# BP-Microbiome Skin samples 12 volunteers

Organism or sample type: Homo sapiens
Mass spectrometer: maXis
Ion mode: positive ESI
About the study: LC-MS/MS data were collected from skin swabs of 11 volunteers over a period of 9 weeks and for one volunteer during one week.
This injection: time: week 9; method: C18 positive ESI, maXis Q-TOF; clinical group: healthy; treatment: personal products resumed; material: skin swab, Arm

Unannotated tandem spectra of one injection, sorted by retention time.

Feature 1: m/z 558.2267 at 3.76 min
```
140.0688 <100>
165.0865 <31>
175.0772 <40>
175.1193 <31>
203.1501 <45>
209.1784 <43>
211.0832 <37>
219.0975 <37>
227.1323 <83>
264.1288 <37>
267.1192 <50>
268.0656 <32>
277.1406 <41>
281.0927 <41>
310.1190 <31>
314.0699 <40>
331.0090 <48>
331.1066 <43>
333.1645 <31>
335.0139 <31>
338.1102 <37>
359.1029 <49>
362.1513 <35>
377.1521 <44>
402.2338 <31>
419.2257 <31>
423.2486 <31>
423.3345 <46>
452.2807 <31>
458.1763 <29>
473.0997 <39>
489.3038 <34>
497.1535 <38>
556.3234 <36>
556.3656 <44>
556.5532 <55>
```

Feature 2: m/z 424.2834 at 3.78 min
```
93.0706 <67>
114.0869 <60>
121.0965 <48>
134.0893 <66>
177.1110 <48>
179.1540 <80>
198.1435 <54>
199.0035 <49>
215.1255 <59>
219.0857 <44>
226.0669 <42>
230.0989 <49>
234.0875 <49>
249.1152 <48>
254.1353 <55>
255.1663 <58>
257.1931 <43>
265.1215 <45>
284.1372 <52>
289.1993 <67>
293.9107 <52>
300.9836 <52>
301.1526 <43>
303.1430 <57>
338.2161 <52>
343.2396 <65>
361.9847 <54>
365.1992 <40>
371.2070 <43>
371.2339 <51>
378.2685 <100>
380.2042 <39>
391.2334 <44>
405.2206 <54>
409.2523 <54>
422.2144 <47>
```

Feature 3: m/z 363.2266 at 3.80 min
```
85.0257 <78>
106.0328 <53>
107.0824 <61>
111.0811 <50>
125.0928 <48>
129.0536 <51>
139.1123 <74>
149.1270 <43>
155.1104 <75>
163.0925 <47>
167.0744 <44>
191.1050 <44>
197.1317 <57>
201.1048 <87>
203.1471 <62>
211.1032 <47>
213.1560 <43>
227.1411 <60>
228.1459 <50>
229.1379 <62>
234.2334 <45>
243.1954 <61>
245.1462 <57>
249.1025 <44>
251.0862 <42>
274.1830 <75>
281.1692 <57>
303.1903 <100>
312.2227 <51>
329.0297 <59>
329.1570 <89>
330.2244 <55>
345.2225 <59>
347.1730 <41>
361.2104 <76>
361.6972 <56>
```

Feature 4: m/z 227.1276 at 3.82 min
```
93.1071 <12>
107.0845 <36>
117.0682 <41>
135.1157 <26>
149.0543 <24>
149.0834 <33>
149.1344 <24>
155.0672 <14>
163.1205 <37>
165.0890 <40>
173.0995 <42>
173.1256 <34>
181.0562 <8>
191.1766 <35>
209.1122 <28>
209.1582 <38>
209.1898 <28>
209.9294 <19>
210.0677 <35>
210.9492 <42>
211.0947 <43>
211.1322 <24>
216.0713 <38>
227.1307 <100>
```

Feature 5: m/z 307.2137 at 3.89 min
```
85.0634 <47>
95.0874 <39>
97.0632 <36>
99.0534 <54>
109.8733 <60>
112.1206 <55>
121.1029 <55>
138.0568 <29>
139.9459 <47>
141.9543 <55>
154.1031 <41>
161.1333 <44>
162.1342 <43>
180.0730 <35>
204.1400 <45>
204.1712 <30>
205.1638 <29>
220.0694 <31>
241.1536 <41>
247.1811 <100>
262.2129 <27>
265.2314 <34>
269.2317 <50>
271.0942 <33>
271.2088 <48>
272.1951 <32>
273.1043 <34>
273.1536 <40>
273.1766 <58>
284.3447 <16>
289.1653 <13>
290.2040 <36>
291.1937 <26>
295.1147 <25>
305.1153 <37>
305.2056 <35>
```

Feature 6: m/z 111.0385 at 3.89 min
```
87.0023 <51>
88.0253 <100>
97.0358 <59>
98.9605 <15>
99.0099 <32>
99.9458 <44>
100.0292 <18>
```

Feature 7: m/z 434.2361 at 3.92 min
```
109.1017 <58>
123.0777 <83>
125.0572 <72>
151.1072 <86>
163.1102 <62>
181.0534 <82>
187.1274 <79>
193.1219 <73>
204.1344 <76>
206.0903 <72>
209.1150 <82>
211.1205 <76>
213.1120 <93>
235.1043 <59>
238.1746 <66>
253.8374 <56>
266.1258 <59>
282.1334 <73>
293.2293 <68>
303.1671 <73>
309.2022 <58>
312.2157 <63>
313.2106 <63>
323.1282 <72>
339.2258 <63>
341.0626 <68>
351.2073 <62>
377.2290 <68>
397.2723 <65>
397.3001 <69>
399.2108 <100>
403.0703 <59>
408.2433 <63>
414.2519 <69>
421.2181 <77>
432.2378 <59>
```

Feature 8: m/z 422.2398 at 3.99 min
```
125.0928 <55>
136.1134 <50>
143.0627 <55>
145.1125 <45>
166.0943 <54>
172.1487 <65>
175.9963 <49>
189.1439 <63>
195.1384 <46>
204.1316 <42>
206.0475 <52>
209.1150 <50>
210.8203 <46>
214.0597 <50>
217.1056 <36>
227.1319 <38>
231.1223 <46>
245.1338 <40>
261.1840 <45>
282.2437 <40>
290.1771 <39>
291.1884 <37>
303.1671 <44>
312.2193 <49>
343.2874 <50>
359.2026 <53>
368.2560 <39>
375.2241 <38>
378.9570 <41>
379.2318 <42>
385.2181 <80>
387.2030 <100>
388.2135 <74>
403.1184 <54>
405.2126 <61>
420.2111 <40>
```

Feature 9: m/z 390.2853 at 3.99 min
```
101.0599 <49>
115.0870 <43>
123.0866 <45>
123.1152 <67>
138.1340 <49>
167.0719 <46>
169.1209 <50>
176.9047 <57>
177.0502 <57>
187.0866 <55>
203.1245 <44>
215.1751 <40>
217.1541 <41>
231.1314 <41>
233.0788 <36>
245.1356 <89>
246.1371 <33>
283.1796 <47>
299.1960 <59>
310.1888 <49>
328.2946 <45>
336.1172 <41>
336.1791 <58>
339.2442 <44>
350.1315 <44>
353.2258 <46>
354.2592 <100>
355.2135 <48>
355.2612 <39>
368.2141 <52>
373.1399 <41>
373.2145 <51>
373.2628 <34>
375.2318 <55>
388.1684 <42>
388.2912 <41>
```

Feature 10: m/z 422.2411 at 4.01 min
```
123.0413 <51>
141.0889 <100>
151.0755 <52>
155.1044 <64>
162.0963 <55>
171.0976 <63>
175.0982 <44>
203.1212 <50>
213.1161 <64>
217.1011 <66>
219.0940 <43>
223.0641 <57>
227.1293 <95>
233.7895 <46>
235.1715 <37>
239.0929 <54>
243.1257 <45>
246.2244 <49>
250.0919 <49>
267.0964 <57>
269.1732 <92>
334.9738 <61>
337.9639 <54>
339.1563 <39>
347.1732 <45>
367.2497 <46>
370.2157 <61>
387.2022 <43>
387.2225 <43>
387.2378 <56>
405.2326 <57>
405.2766 <79>
414.1167 <50>
415.7729 <41>
420.2079 <50>
420.2502 <84>
```

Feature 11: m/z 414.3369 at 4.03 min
```
99.0456 <7>
106.0461 <9>
121.0396 <8>
132.0872 <7>
183.1029 <7>
185.1151 <10>
191.1463 <7>
194.0652 <7>
195.1023 <10>
196.0308 <6>
197.8414 <10>
201.0785 <7>
216.1473 <8>
219.1298 <6>
229.1561 <6>
235.0892 <7>
245.0810 <8>
261.1294 <6>
274.1502 <7>
321.1517 <8>
324.2049 <9>
326.6722 <9>
346.1738 <8>
352.2476 <9>
363.2150 <6>
363.2643 <9>
373.1937 <7>
380.2080 <8>
394.1643 <7>
395.2464 <9>
397.2448 <8>
399.1330 <7>
399.1807 <9>
399.2363 <11>
412.2498 <6>
414.3350 <100>
```

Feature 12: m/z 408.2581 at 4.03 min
```
105.0719 <62>
109.1017 <59>
127.0740 <49>
129.0931 <38>
137.0614 <35>
139.0819 <37>
145.1005 <38>
153.0858 <46>
165.1247 <50>
168.0729 <48>
173.1544 <45>
175.1061 <50>
191.1353 <35>
194.1178 <38>
202.1172 <47>
204.1288 <54>
205.0956 <38>
213.1039 <40>
228.1370 <56>
235.2081 <46>
245.1409 <59>
246.1402 <45>
293.1988 <47>
315.1840 <49>
319.9630 <35>
329.1957 <44>
329.2210 <35>
335.2031 <38>
347.2140 <47>
355.2108 <81>
373.2216 <62>
373.2645 <100>
379.1080 <36>
389.1522 <50>
391.2299 <55>
401.2566 <46>
```

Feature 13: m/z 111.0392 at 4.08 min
```
79.0162 <84>
91.0261 <72>
99.0139 <100>
102.0314 <68>
111.0413 <80>
```

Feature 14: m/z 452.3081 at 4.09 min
```
82.0219 <66>
99.0594 <100>
106.0399 <72>
115.8967 <85>
147.1069 <74>
164.8642 <55>
183.0975 <85>
185.0934 <89>
189.0878 <47>
208.0757 <50>
211.1610 <76>
227.1262 <51>
235.1257 <50>
244.9720 <55>
245.1369 <74>
258.1376 <59>
261.1936 <62>
265.1732 <78>
268.1565 <72>
288.2399 <96>
289.2296 <54>
293.1545 <64>
309.1743 <84>
326.0867 <53>
363.1050 <68>
365.2446 <64>
366.2065 <50>
389.1638 <54>
406.3217 <68>
433.1951 <73>
435.2208 <55>
445.1303 <51>
449.2639 <54>
450.2281 <68>
450.2579 <51>
452.3044 <92>
```

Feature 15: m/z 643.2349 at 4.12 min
```
121.1051 <49>
123.0798 <63>
137.0589 <43>
142.9366 <46>
161.0551 <57>
165.0071 <55>
167.0706 <93>
169.0897 <56>
191.0685 <66>
194.1564 <72>
209.0804 <50>
223.1678 <51>
235.0890 <69>
243.1705 <55>
259.0677 <51>
263.1017 <58>
266.0186 <53>
291.1394 <44>
297.1056 <49>
306.7077 <54>
309.1181 <50>
321.1657 <43>
325.1001 <41>
353.1508 <55>
368.9466 <48>
386.1615 <50>
401.1209 <56>
417.1483 <100>
458.0694 <49>
481.1147 <42>
496.6920 <56>
579.0185 <47>
585.4172 <57>
625.2193 <43>
629.2221 <62>
643.2418 <49>
```

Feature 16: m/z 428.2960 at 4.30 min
```
101.0619 <57>
114.0912 <64>
125.0640 <58>
151.1122 <49>
152.1134 <72>
161.9901 <63>
167.1054 <63>
169.0796 <56>
179.0716 <50>
189.0059 <66>
189.1617 <60>
191.1491 <80>
192.1096 <55>
199.1522 <51>
207.0648 <63>
208.0815 <59>
208.1676 <72>
225.1832 <74>
238.1165 <53>
239.1238 <65>
245.1651 <90>
273.1769 <78>
276.1222 <58>
277.2167 <73>
312.0896 <66>
344.8253 <79>
353.2447 <62>
376.2262 <49>
377.2525 <59>
392.2447 <51>
409.2686 <62>
411.2174 <51>
412.1128 <71>
426.2500 <59>
426.2903 <66>
428.2972 <100>
```

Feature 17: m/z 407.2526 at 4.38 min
```
95.0847 <80>
109.0996 <74>
121.0615 <53>
133.0967 <52>
139.0467 <58>
147.1214 <36>
165.0813 <45>
167.8616 <35>
169.1235 <44>
172.1044 <49>
173.1335 <65>
175.1061 <60>
177.0555 <100>
200.1577 <43>
202.1681 <58>
211.1514 <44>
217.1450 <48>
221.1088 <69>
239.1267 <81>
241.1167 <48>
245.0623 <70>
257.0656 <41>
291.1906 <36>
296.1985 <42>
306.2000 <45>
317.2378 <76>
331.2332 <35>
353.2333 <49>
359.2440 <52>
367.2535 <50>
371.2504 <50>
389.2345 <48>
391.2019 <68>
391.2373 <57>
392.2524 <44>
405.2230 <69>
```

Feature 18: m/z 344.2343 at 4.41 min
```
95.0836 <62>
97.0633 <42>
105.0331 <71>
105.0677 <32>
105.9335 <54>
123.0887 <52>
123.1108 <37>
150.1411 <38>
163.0772 <100>
179.1034 <48>
179.2071 <59>
181.0080 <50>
189.1205 <57>
193.1219 <33>
209.1121 <40>
210.0849 <32>
225.1412 <39>
233.1516 <30>
241.1197 <56>
252.1111 <45>
262.0907 <46>
278.0943 <38>
279.1927 <37>
290.1838 <39>
291.1904 <48>
296.2395 <52>
307.1885 <32>
309.1777 <39>
311.1786 <39>
311.2338 <56>
319.1135 <33>
325.2831 <30>
325.3189 <48>
327.1753 <42>
329.2065 <54>
329.2425 <39>
```

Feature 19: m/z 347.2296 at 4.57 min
```
95.0875 <48>
112.0976 <36>
129.0683 <34>
135.0903 <43>
141.0875 <47>
141.1362 <60>
155.1044 <44>
158.9932 <34>
166.0995 <49>
167.0694 <54>
173.1225 <59>
175.1114 <31>
179.1833 <37>
187.1384 <52>
197.1263 <39>
209.0145 <53>
211.1294 <69>
212.1358 <42>
234.1119 <39>
279.1862 <47>
281.1861 <42>
287.1997 <65>
293.2095 <100>
294.2039 <31>
295.2287 <58>
296.2328 <43>
311.2139 <39>
312.2335 <47>
329.1466 <47>
329.2103 <38>
329.2572 <44>
330.2282 <77>
331.2839 <50>
331.3165 <31>
345.0283 <35>
345.2018 <34>
```

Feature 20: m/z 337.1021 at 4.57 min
```
151.0927 <10>
157.0839 <26>
161.1310 <40>
163.1078 <26>
164.1224 <8>
164.1479 <21>
171.9376 <5>
175.0982 <27>
176.0676 <41>
181.0830 <39>
187.9851 <5>
211.1525 <28>
217.8194 <16>
221.1551 <45>
235.1990 <34>
239.0961 <35>
246.1309 <9>
260.2372 <36>
275.1650 <27>
291.2415 <34>
293.2227 <30>
293.2534 <36>
319.2309 <40>
320.2867 <41>
335.1886 <37>
337.0977 <100>
```

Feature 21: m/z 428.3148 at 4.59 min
```
101.0579 <68>
109.0644 <60>
112.1081 <67>
123.1153 <44>
129.1270 <63>
173.1727 <75>
177.1111 <62>
181.1258 <67>
184.0969 <61>
189.1316 <58>
205.0871 <100>
207.1391 <54>
209.1237 <45>
221.1680 <44>
225.1264 <69>
226.1178 <49>
227.1263 <67>
242.1723 <52>
271.1076 <52>
280.1237 <62>
293.2125 <49>
299.1517 <56>
320.0910 <92>
357.0997 <55>
371.2607 <45>
374.2275 <60>
377.2602 <56>
378.2299 <49>
387.1978 <57>
393.2650 <49>
395.2742 <64>
398.3789 <58>
408.2356 <77>
410.2705 <74>
411.2899 <76>
412.2701 <54>
```

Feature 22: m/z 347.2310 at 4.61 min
```
109.0997 <16>
128.0495 <27>
140.1178 <28>
142.1203 <17>
145.1030 <23>
147.0804 <27>
149.1029 <17>
151.1098 <20>
155.1093 <15>
157.1271 <22>
163.0799 <19>
165.0047 <22>
166.0918 <21>
203.0538 <19>
208.1761 <15>
211.1341 <59>
213.1520 <21>
221.0409 <16>
225.1593 <17>
229.1621 <15>
236.0840 <22>
261.1937 <23>
275.1980 <18>
277.2220 <24>
280.8895 <20>
287.1969 <100>
287.2386 <16>
288.2071 <15>
293.2111 <15>
295.2309 <20>
311.2190 <22>
313.2354 <47>
329.2247 <19>
345.2226 <23>
345.3238 <20>
347.2315 <63>
```

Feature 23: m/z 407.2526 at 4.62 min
```
95.0847 <17>
100.0492 <25>
101.0619 <26>
111.0393 <22>
121.0659 <29>
133.0968 <15>
139.0468 <43>
141.0889 <19>
155.1118 <17>
171.0966 <25>
175.0693 <18>
175.1535 <28>
181.0268 <25>
183.0975 <25>
213.1214 <16>
233.1911 <17>
238.9025 <18>
247.0862 <16>
268.9222 <16>
271.1730 <21>
284.0903 <16>
288.1996 <17>
321.1732 <19>
324.2444 <22>
346.2035 <19>
349.1801 <16>
350.8909 <25>
353.2334 <16>
363.3060 <19>
371.2378 <42>
385.3771 <16>
387.2355 <27>
389.2564 <16>
391.2177 <18>
405.2287 <18>
407.2505 <100>
```

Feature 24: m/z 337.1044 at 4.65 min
```
107.0854 <37>
119.0727 <47>
120.0792 <30>
131.0724 <39>
133.1036 <43>
174.1236 <28>
199.0623 <39>
287.1575 <14>
292.2226 <39>
300.1357 <25>
301.1870 <22>
303.2017 <30>
308.2221 <48>
318.2335 <24>
319.2003 <30>
321.2799 <29>
328.2261 <48>
335.1866 <33>
337.1038 <100>
```

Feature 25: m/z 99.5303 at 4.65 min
```
79.0178 <54>
88.0211 <43>
97.0279 <100>
```

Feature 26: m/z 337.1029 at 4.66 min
```
105.0697 <49>
106.0705 <42>
111.0789 <49>
127.0793 <41>
163.1050 <43>
165.0530 <20>
167.0742 <48>
218.9030 <5>
221.1115 <25>
271.1693 <40>
279.1525 <40>
279.7474 <11>
280.9323 <37>
290.2444 <31>
293.1235 <27>
294.2512 <32>
297.1054 <37>
301.1487 <50>
301.2039 <39>
307.1917 <60>
321.2137 <32>
329.1953 <34>
335.2899 <24>
337.1002 <100>
```

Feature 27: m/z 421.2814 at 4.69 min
```
118.0876 <66>
127.1107 <68>
129.0568 <61>
139.0489 <72>
148.0752 <49>
152.0567 <100>
156.0687 <67>
163.1075 <52>
164.9253 <77>
167.1487 <54>
172.1355 <46>
173.1149 <62>
181.0452 <45>
183.1457 <89>
202.0632 <48>
209.1176 <88>
217.1125 <68>
231.1945 <46>
234.1206 <44>
266.1807 <54>
275.1151 <93>
281.1823 <48>
293.1303 <54>
333.2111 <54>
341.2349 <66>
357.1367 <59>
359.2021 <44>
363.2183 <74>
384.2339 <54>
384.6627 <62>
385.2243 <63>
387.2419 <62>
393.1698 <80>
408.2148 <50>
419.2046 <51>
419.2698 <46>
```

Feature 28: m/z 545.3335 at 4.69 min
```
125.1038 <52>
148.1211 <35>
163.0466 <44>
177.1081 <54>
195.1076 <40>
208.1385 <38>
211.1117 <37>
211.1666 <51>
218.1595 <33>
221.1405 <32>
243.2200 <41>
245.1864 <33>
276.1449 <43>
281.1889 <33>
288.9251 <39>
327.2109 <38>
332.1632 <33>
340.2148 <41>
344.2011 <46>
388.2345 <41>
407.2474 <42>
409.2989 <39>
412.2574 <38>
417.2248 <35>
431.2274 <47>
435.2369 <45>
459.2698 <33>
465.3178 <41>
472.2129 <32>
486.2823 <34>
489.3206 <33>
489.3557 <32>
512.2023 <36>
533.2355 <44>
542.2394 <35>
545.3377 <100>
```

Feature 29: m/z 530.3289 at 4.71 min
```
111.0392 <42>
146.0935 <46>
151.1097 <52>
167.1052 <61>
177.1268 <46>
181.1364 <39>
192.1452 <54>
212.1212 <55>
236.0044 <41>
241.1907 <40>
249.1684 <46>
255.1440 <39>
295.1729 <50>
297.2429 <50>
306.2694 <54>
315.2368 <56>
324.1797 <51>
351.2185 <55>
358.2537 <55>
372.9248 <45>
374.1004 <46>
388.2545 <53>
389.1917 <53>
398.8391 <49>
433.2579 <39>
438.3326 <44>
441.2216 <40>
450.2830 <42>
451.2326 <44>
458.2782 <51>
492.3247 <47>
493.3177 <42>
495.3300 <100>
496.3324 <43>
497.3127 <45>
523.7624 <52>
```

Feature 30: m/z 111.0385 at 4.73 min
```
87.0013 <72>
88.0223 <100>
97.0241 <60>
100.0353 <86>
```
